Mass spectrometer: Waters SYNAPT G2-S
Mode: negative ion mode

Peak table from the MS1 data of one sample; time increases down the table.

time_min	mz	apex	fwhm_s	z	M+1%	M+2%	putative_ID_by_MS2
3.92	137.061	3.0e3	15	-	-	-
3.92	393.080	2.9e3	12	-	-	-
3.92	411.127	2.2e3	15	-	-	-
3.92	241.108	1.7e3	15	-	-	-
3.92	239.129	1.4e3	15	-	-	-
3.92	263.089	1.3e3	15	-	-	-
3.92	245.139	1.0e3	32	-	-	-
4.00	399.163	4.0e3	28	-	-	-
4.00	457.133	3.0e3	13	-	-	-
4.00	449.201	2.7e3	36	-	-	-
4.00	197.082	2.3e3	16	-	-	-
4.00	453.138	2.3e3	23	-	-	-
4.00	242.996	2.2e3	20	-	-	-
4.00	479.114	1.7e3	20	-	-	-
4.00	377.144	1.3e3	28	-	-	-
4.00	445.206	1.2e3	16	-	-	-
4.06	359.133	1.5e4	16	-	-	-
4.06	425.143	1.4e4	12	1	19	-	C20H25O10-
4.06	183.103	9.3e3	16	-	-	-
4.06	427.120	3.5e3	16	-	-	-
4.06	389.216	2.1e3	12	-	-	-
4.14	287.150	1.8e3	20	-	-	-
4.14	413.142	1.6e3	28	-	-	-
4.20	447.091	1.2e4	16	-	-	-
4.20	383.169	3.5e3	28	-	-	-
4.20	265.107	1.8e3	23	-	-	-
4.28	397.148	3.3e5	15	1	18	-	C19H25O9-
4.28	193.035	5.4e4	15	-	-	-
4.28	187.097	5.1e4	15	-	-	-	C9H15O4-
4.28	465.135	4.2e4	15	1	19	-
4.28	175.024	2.7e4	15	1	5	-
4.28	209.079	1.6e4	15	-	-	-
4.28	113.024	1.2e4	15	1	5	-
4.28	221.118	1.0e4	28	-	-	-
4.28	125.097	1.0e4	15	-	-	-
4.28	259.027	5.3e3	12	-	-	-
4.28	370.131	5.1e3	15	-	-	-
4.28	533.122	4.8e3	15	-	-	-
4.28	396.110	2.1e3	20	1	30	-
4.28	455.106	2.0e3	23	-	-	-
4.28	517.101	1.7e3	15	-	-	-
4.28	103.003	1.1e3	33	-	-	-
4.34	485.163	3.2e4	20	-	-	-
4.34	525.229	1.2e3	23	-	-	-
4.39	411.127	1.2e5	15	1	19	5
4.39	433.109	3.4e4	15	1	18	5
4.39	343.138	2.3e4	15	-	-	-
4.39	449.084	3.7e3	15	-	-	-
4.39	501.095	3.3e3	15	-	-	-
4.39	257.079	2.4e3	20	-	-	-
4.47	243.123	3.1e3	20	-	-	-
4.47	427.196	2.9e3	20	-	-	-
4.53	373.149	1.4e3	21	-	-	-
4.53	431.190	1.1e3	60	-	-	-
4.61	269.150	3.8e5	13	1	13	1	C13H21N2O4-
4.61	337.137	2.0e4	16	-	-	-	C14H22N2NaO6-
4.61	319.190	1.1e4	28	1	20	-
4.61	217.017	5.9e3	13	-	-	-
4.61	201.022	3.6e3	16	-	-	-	C8H9O4S-
4.61	541.263	2.8e3	25	-	-	-
4.61	389.144	1.1e3	28	-	-	-
4.61	183.102	1.1e3	16	-	-	-
4.67	361.149	5.3e3	16	-	-	-
4.67	411.201	2.9e3	25	-	-	-
4.67	327.109	2.3e3	20	-	-	-
4.67	349.201	1.3e3	20	-	-	-
4.67	227.129	1.2e3	20	-	-	-
4.67	385.148	1.2e3	32	-	-	-
4.75	345.155	1.8e6	12	1	14	-	C16H25O8-
4.75	411.129	1.5e5	15	1	18	-
4.75	413.141	5.8e4	20	1	16	3
4.75	175.025	4.7e4	15	1	8	-
4.75	405.175	3.8e4	15	1	17	4
4.75	433.111	2.5e4	15	1	19	-
4.75	397.149	1.5e4	12	1	21	-
4.75	113.025	1.3e4	15	-	-	-
4.75	257.079	7.5e3	12	-	-	-
4.75	429.114	6.1e3	25	-	-	-
4.75	193.035	4.5e3	15	-	-	-
4.75	481.129	3.8e3	20	-	-	-
4.75	444.071	3.4e3	33	-	-	-
4.75	348.163	3.3e3	20	-	-	-
4.75	449.085	3.3e3	15	-	-	-
4.75	327.144	2.3e3	28	-	-	-
4.75	445.207	2.3e3	15	-	-	-
4.75	385.186	2.2e3	32	1	25	-
4.75	445.078	2.0e3	36	-	-	-
4.75	285.134	1.9e3	32	-	-	-
4.75	403.112	1.8e3	20	-	-	-
4.75	490.075	1.0e3	16	-	-	-
4.80	465.137	4.4e3	25	-	-	-
4.80	425.144	2.8e3	16	-	-	-
4.80	363.164	1.7e3	23	-	-	-
4.86	427.157	4.7e3	20	1	12	-
4.86	199.097	1.6e3	48	-	-	-
4.86	361.187	1.3e3	20	-	-	-
4.94	398.127	2.3e3	16	-	-	-
4.94	381.137	2.2e3	12	-	-	-
5.00	345.155	4.1e5	16	1	14	-
5.00	413.141	3.7e4	16	1	18	-
5.00	229.017	1.1e4	23	-	-	-	C9H9O5S-
5.00	481.129	4.8e3	21	1	23	-
5.00	509.237	4.1e3	13	-	-	-
5.00	403.113	2.8e3	12	-	-	-
5.00	549.116	2.2e3	16	1	21	-
5.00	383.169	1.7e3	20	-	-	-
5.00	475.111	1.6e3	25	-	-	-
5.00	497.098	1.4e3	16	-	-	-
5.00	617.102	1.2e3	20	-	-	-
5.13	425.180	9.6e3	13	-	-	-
5.13	543.278	5.2e3	12	-	-	-
5.13	174.956	4.4e3	91	1	6	-
5.13	513.232	3.5e3	13	-	-	-
5.13	130.966	1.7e3	174	-	-	-
5.13	272.097	1.5e3	16	-	-	-
5.13	219.064	1.3e3	21	-	-	-
5.21	243.123	4.5e3	15	-	-	-	C12H19O5-
5.21	387.164	2.4e3	15	1	19	-
5.21	265.105	2.3e3	15	-	-	-
5.27	477.101	9.8e4	16	1	22	4
5.27	499.083	2.9e4	16	1	23	-
5.27	455.152	4.2e3	16	-	-	-
5.27	301.070	3.8e3	20	-	-	-
5.27	515.056	3.8e3	16	-	-	-
5.27	567.069	3.7e3	20	-	-	-
5.27	635.054	1.8e3	20	-	-	-
5.27	273.169	1.6e3	33	-	-	-
5.27	433.206	1.6e3	20	-	-	-
5.33	345.154	5.4e4	12	1	16	-
5.33	413.141	6.0e3	15	-	-	-
5.33	361.149	2.3e3	15	-	-	-
5.33	387.201	2.2e3	24	-	-	-
5.41	397.148	6.2e3	13	-	-	-
5.41	112.986	2.1e3	84	-	-	-
5.41	347.169	2.0e3	20	-	-	-
5.41	274.111	1.3e3	13	-	-	-
5.46	445.188	1.2e3	12	-	-	-
5.46	248.960	1.1e3	84	-	-	-
5.54	199.097	3.6e3	23	1	11	-
5.54	221.080	2.5e3	28	-	-	-
5.54	405.174	2.5e3	13	-	-	-
5.54	471.146	1.5e3	24	-	-	-
5.54	235.925	1.1e3	181	-	-	-
5.60	383.170	4.6e3	12	-	-	-
5.60	409.185	1.6e3	20	-	-	-
5.60	203.128	1.5e3	12	-	-	-
5.68	355.103	5.4e3	20	-	-	-
5.68	473.145	3.8e3	15	-	-	-
5.68	451.122	1.1e3	56	-	-	-
5.74	439.161	9.3e4	15	1	21	-	C21H27O10-
5.74	461.142	2.7e4	15	-	-	-
5.74	213.023	6.3e3	15	-	-	-
5.74	155.108	1.8e3	16	-	-	-
5.74	219.066	1.8e3	31	-	-	-
5.74	145.931	1.7e3	205	-	-	-
5.74	339.109	1.6e3	15	-	-	-
5.79	401.145	1.9e3	20	-	-	-
5.79	399.162	1.6e3	36	-	-	-
5.87	347.170	3.3e4	16	-	-	-
5.87	385.186	8.8e3	16	1	17	-
5.87	383.171	6.8e3	16	-	-	-
5.87	415.158	3.7e3	21	-	-	-
5.87	385.149	2.7e3	20	1	29	-
5.87	433.113	1.9e3	28	-	-	-
5.93	450.176	5.0e3	16	-	-	-
5.93	198.114	4.8e3	12	-	-	-
5.93	243.124	1.7e3	21	-	-	-
5.93	445.171	1.3e3	32	-	-	-
6.01	397.149	3.4e4	17	1	20	-	C19H25O9-
6.01	199.098	9.9e3	17	-	-	-
6.01	465.136	9.6e3	17	1	23	-	C20H26NaO11-
6.01	193.035	8.4e3	17	-	-	-
6.01	381.136	3.0e3	20	-	-	-
6.01	274.111	2.6e3	40	-	-	-
6.01	449.201	2.5e3	33	-	-	-
6.01	533.122	2.1e3	12	-	-	-
6.01	409.148	1.2e3	32	-	-	-
6.07	541.263	4.8e5	25	1	26	7
6.07	495.222	7.8e4	17	1	25	5
6.07	609.250	3.2e4	20	1	33	-
6.07	413.216	1.0e4	17	-	-	-
6.07	427.159	7.6e3	20	-	-	-
6.07	345.154	7.2e3	20	1	17	-
6.07	677.237	4.8e3	20	-	-	-
6.07	527.285	3.1e3	17	1	31	-
6.07	407.191	1.8e3	28	-	-	-
6.07	269.175	1.7e3	20	-	-	-
6.07	449.143	1.6e3	28	-	-	-
6.07	531.277	1.3e3	45	-	-	-
6.15	503.190	6.1e4	15	-	-	-
6.15	453.174	3.2e4	15	1	20	-
6.15	439.159	2.1e4	15	1	23	-
6.15	201.113	1.5e4	15	-	-	-
6.15	317.123	7.1e3	15	-	-	-
6.15	383.152	5.2e3	20	1	23	-
6.15	223.095	4.7e3	25	-	-	-
6.15	426.194	2.7e3	28	-	-	-
6.15	318.136	1.9e3	28	-	-	-
6.15	445.206	1.4e3	45	-	-	-
6.15	548.306	1.4e3	37	-	-	-
6.15	461.141	1.4e3	15	-	-	-
6.15	413.142	1.2e3	28	-	-	-
6.15	425.141	1.2e3	20	-	-	-
6.21	477.232	8.8e3	20	-	-	-
6.21	431.190	7.9e3	17	1	27	-
6.21	537.231	7.4e3	20	-	-	-
6.21	377.180	4.6e3	17	-	-	-
6.21	499.213	2.7e3	20	-	-	-
6.21	411.164	2.4e3	25	1	22	-
6.21	231.033	2.0e3	24	-	-	-
6.21	389.214	1.8e3	20	-	-	-
6.21	403.159	1.7e3	20	-	-	-
6.21	475.217	1.6e3	37	-	-	-
6.21	443.190	1.4e3	20	1	35	-
6.21	409.184	1.1e3	45	-	-	-
6.27	539.247	3.6e5	20	1	25	-
6.27	289.105	1.7e4	20	-	-	-
6.27	385.167	1.5e4	15	1	19	-
6.27	607.234	1.1e4	20	-	-	-
6.27	509.236	9.3e3	15	1	27	-
6.27	357.099	8.6e3	32	-	-	-
6.27	447.222	3.1e3	15	1	23	-
6.27	361.149	3.1e3	15	1	26	-
6.27	271.120	2.2e3	15	-	-	-
6.27	253.144	2.1e3	32	-	-	-
6.27	255.159	1.1e3	45	-	-	-
6.35	525.269	9.4e4	13	1	24	5
6.35	433.207	6.7e4	17	1	22	-
6.35	455.189	1.4e4	17	1	22	18
6.35	431.227	1.4e4	12	-	-	-
6.35	483.258	9.7e3	17	-	-	-
6.35	213.113	7.9e3	17	-	-	-
6.35	165.979	2.2e3	32	-	-	-
6.35	471.161	2.0e3	17	-	-	-
6.35	267.123	1.8e3	42	-	-	-
6.35	609.241	1.1e3	24	-	-	-
6.41	352.085	1.9e5	12	1	16	-	C16H18NO6S-
6.41	257.079	1.5e5	20	-	-	-
6.41	272.129	8.6e4	17	1	15	-	C16H18NO3-
6.41	387.165	7.4e4	17	1	19	-
6.41	235.097	4.3e4	17	-	-	-
6.41	327.144	2.4e4	25	-	-	-
6.41	189.092	9.0e3	20	-	-	-
6.41	273.170	3.5e3	20	-	-	-
6.41	425.180	2.7e3	32	1	39	-
6.41	346.169	2.2e3	17	-	-	-
6.41	395.132	1.8e3	25	-	-	-
6.41	246.074	1.5e3	33	-	-	-
6.41	276.128	1.5e3	17	-	-	-
6.41	297.170	1.1e3	73	-	-	-
6.49	481.243	3.0e5	20	1	24	-	C25H37O9-
6.49	341.123	6.6e4	17	1	16	-
6.49	549.230	1.9e4	20	-	-	-	C26H38NaO11-
6.49	409.110	1.8e4	17	-	-	-
6.49	453.175	1.7e4	12	-	-	-
6.49	165.092	1.2e4	17	-	-	-
6.49	464.300	8.2e3	25	-	-	-
6.49	183.102	6.2e3	29	-	-	-
6.49	193.090	2.8e3	17	-	-	-
6.49	524.252	2.7e3	29	-	-	-
6.49	415.232	1.5e3	45	-	-	-
6.49	233.080	1.2e3	22	-	-	-
6.54	175.025	2.8e4	20	1	6	-
6.54	113.024	2.3e4	20	1	6	-
6.54	411.125	2.0e4	12	-	-	-
6.54	385.168	1.2e4	25	-	-	-
6.54	651.383	1.2e4	17	-	-	-
6.54	477.213	2.6e3	13	-	-	-
6.54	247.095	1.6e3	36	-	-	-
6.54	403.196	1.4e3	24	-	-	-
6.54	377.216	1.2e3	17	-	-	-
6.54	281.139	1.1e3	44	-	-	-
6.62	329.159	4.4e5	15	-	-	-	C16H25O7-
6.62	479.226	2.0e5	15	1	23	-
6.62	343.138	1.3e5	12	1	15	-
6.62	525.267	3.4e4	15	-	-	-
6.62	389.180	3.4e4	15	1	18	-
6.62	397.146	1.8e4	20	-	-	-
6.62	167.107	1.5e4	12	-	-	-
6.62	429.210	7.4e3	20	1	27	-
6.62	411.201	7.1e3	24	1	23	-
6.62	413.179	5.5e3	24	1	21	-
6.62	523.252	4.5e3	29	-	-	-
6.62	527.281	2.1e3	33	-	-	-
6.62	427.098	1.8e3	20	-	-	-
6.62	459.204	1.8e3	12	-	-	-
6.62	103.004	1.7e3	25	-	-	-
6.62	331.139	1.6e3	28	-	-	-
6.62	311.149	1.3e3	24	-	-	-
6.62	423.165	1.2e3	49	-	-	-
6.68	415.195	1.3e4	20	1	23	-
6.68	300.126	1.1e4	17	-	-	-
6.68	581.257	6.7e3	12	-	-	-
6.68	505.262	6.6e3	20	1	31	-
6.68	567.278	4.4e3	12	1	34	21
6.68	509.273	4.0e3	45	-	-	-
6.68	507.220	4.0e3	24	-	-	-
6.68	215.128	3.3e3	12	-	-	-
6.68	437.179	2.9e3	37	1	25	-
6.68	401.179	1.7e3	25	-	-	-
6.68	643.366	1.4e3	32	-	-	-
6.68	483.182	1.3e3	17	-	-	-
6.74	319.138	1.2e4	24	-	-	-
6.74	526.245	1.1e4	17	1	31	-
6.74	441.174	4.6e3	20	-	-	-
6.74	249.112	3.7e3	20	-	-	-
6.74	314.141	2.5e3	28	-	-	-
6.74	387.202	1.3e3	25	-	-	-
6.74	383.169	1.2e3	20	-	-	-
6.74	237.112	1.2e3	25	-	-	-
6.82	481.205	2.8e4	13	-	-	-
6.82	435.221	1.8e4	20	-	-	-
6.82	225.112	7.7e3	20	-	-	-
6.82	271.154	4.3e3	17	-	-	-
6.82	457.205	3.8e3	25	-	-	-
6.82	387.165	3.6e3	17	-	-	-
6.82	427.194	3.5e3	20	1	32	-
6.82	391.196	3.2e3	20	1	24	-
6.82	269.139	2.4e3	53	-	-	-
6.82	267.159	1.9e3	32	-	-	-
6.82	349.200	1.4e3	17	-	-	-
6.82	455.151	1.2e3	20	-	-	-
6.82	455.227	1.1e3	35	-	-	-
6.88	565.299	1.9e4	20	1	32	-
6.88	298.144	7.2e3	17	1	24	-
6.88	462.284	5.8e3	13	1	25	-
6.88	227.128	4.4e3	20	-	-	-
6.88	459.221	2.5e3	24	1	23	-
6.88	532.310	2.4e3	21	-	-	-
6.88	419.190	1.6e3	20	-	-	-
6.88	499.289	1.5e3	28	-	-	-
6.96	567.314	2.4e4	24	-	-	-
6.96	463.231	2.3e4	13	1	25	-
6.96	331.175	2.3e4	13	-	-	-
6.96	467.263	2.1e4	12	-	-	-
6.96	367.156	2.0e4	21	-	-	-
6.96	543.205	1.8e4	17	1	27	-
6.96	429.175	1.3e4	17	-	-	-
6.96	511.216	9.8e3	20	-	-	-
6.96	495.221	9.6e3	25	-	-	-
6.96	583.309	9.5e3	13	-	-	-
6.96	411.201	8.1e3	17	-	-	-
6.96	367.138	8.0e3	17	-	-	-
6.96	497.273	2.7e3	17	-	-	-
6.96	415.215	2.2e3	32	-	-	-
6.96	531.218	2.1e3	17	-	-	-
6.96	497.198	1.2e3	52	-	-	-
6.96	401.217	1.1e3	25	-	-	-
7.02	511.289	2.4e5	12	-	-	-
7.02	624.336	2.3e4	24	-	-	-
7.02	528.261	1.9e4	21	1	32	12
7.02	446.289	1.7e4	13	-	-	-
7.02	579.276	1.5e4	25	-	-	-
7.02	448.303	3.2e3	25	-	-	-
7.02	439.194	2.6e3	28	1	35	-
7.02	229.144	2.3e3	24	-	-	-
7.02	441.210	1.9e3	45	1	24	-
7.02	273.110	1.5e3	24	-	-	-
7.02	517.300	1.4e3	37	-	-	-
7.02	551.245	1.2e3	17	-	-	-
7.02	491.227	1.1e3	32	-	-	-
7.10	345.154	1.7e4	12	1	16	-	C16H25O8-
7.10	417.211	1.5e4	15	1	22	-
7.10	461.238	1.0e4	15	1	21	-
7.10	509.236	5.8e3	15	-	-	-
7.10	413.141	4.6e3	15	-	-	-
7.10	627.372	4.5e3	15	1	30	-
7.10	487.253	3.2e3	24	-	-	-
7.10	169.123	1.9e3	20	-	-	-
7.10	443.227	1.7e3	41	-	-	-
7.10	483.220	1.5e3	20	-	-	-
7.16	465.248	2.4e5	12	1	23	-
7.16	413.217	5.9e4	17	1	20	-
7.16	533.234	1.9e4	20	-	-	-
7.16	369.154	5.7e3	20	-	-	-
7.16	437.142	1.9e3	12	-	-	-
7.16	431.227	1.7e3	28	-	-	-
7.16	287.612	1.7e3	25	2	33	-
7.16	285.170	1.6e3	20	-	-	-
7.16	457.168	1.2e3	24	-	-	-
7.22	369.173	1.1e5	12	-	-	-
7.22	471.241	3.7e4	20	-	-	-
7.22	371.172	1.0e4	12	-	-	-
7.22	473.241	3.8e3	20	-	-	-
7.30	381.155	3.8e5	13	-	-	-	C19H25O8-
7.30	449.142	6.3e4	17	1	19	-	C20H26NaO10-
7.30	175.025	5.9e4	17	1	6	-
7.30	113.025	3.8e4	17	1	5	-
7.30	193.036	2.4e4	17	1	7	-
7.30	448.306	1.7e4	17	-	-	-
7.30	205.123	1.2e4	17	-	-	-
7.30	280.622	4.4e3	28	2	36	-
7.30	563.283	3.8e3	20	-	-	-
7.30	511.253	3.3e3	20	-	-	-
7.30	131.035	2.8e3	20	-	-	-
7.30	133.015	2.2e3	25	-	-	-
7.30	103.004	1.5e3	17	-	-	-
7.30	157.014	1.3e3	24	-	-	-
7.30	238.077	1.3e3	32	2	24	-
7.35	446.290	3.0e5	16	1	24	-	C26H40NO5-
